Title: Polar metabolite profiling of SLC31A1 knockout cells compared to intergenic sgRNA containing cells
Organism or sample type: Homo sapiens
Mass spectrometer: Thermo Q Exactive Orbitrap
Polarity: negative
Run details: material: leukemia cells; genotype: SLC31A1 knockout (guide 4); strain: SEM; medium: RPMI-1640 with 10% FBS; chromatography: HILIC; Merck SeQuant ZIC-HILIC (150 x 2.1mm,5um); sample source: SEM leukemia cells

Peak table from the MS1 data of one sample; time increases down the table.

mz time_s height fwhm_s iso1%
151.004 859 8.6e5 25 9
173.104 861 1.7e6 18 7
197.009 861 1.0e6 35 9
183.113 861 8.3e5 18 -
522.073 861 3.6e5 18 28
339.036 862 1.8e5 104 -
387.021 863 6.1e5 18 16
304.031 863 4.4e5 16 -
219.015 863 3.2e5 15 -
295.010 863 2.4e5 19 -
252.999 863 2.1e5 16 -
138.093 863 1.9e5 20 -
409.063 864 4.3e5 15 -
259.009 865 1.0e6 18 10
289.020 866 1.9e6 39 11
325.041 866 3.5e5 15 -
273.025 868 1.4e6 20 11
212.020 868 6.0e5 13 -
401.036 868 5.9e5 31 17
270.025 868 4.4e5 22 13
242.031 870 3.1e5 33 -
173.009 871 5.6e5 19 -
298.021 871 4.0e5 21 -
256.010 871 2.3e5 15 -
443.047 872 1.8e5 167 -
227.020 876 1.6e6 53 11
240.999 876 1.0e6 19 11
327.036 876 3.5e5 126 -
240.015 876 2.7e5 21 -
196.025 876 2.2e5 17 -
181.014 877 1.9e6 39 8
329.052 877 6.5e5 37 13
169.014 877 4.3e5 34 -
377.036 877 4.1e5 131 13
241.035 878 3.7e5 18 -
463.054 879 2.3e5 15 -
329.015 881 3.9e5 52 -
444.025 881 2.1e5 15 -
302.016 883 1.3e6 13 13
407.047 883 3.4e5 88 -
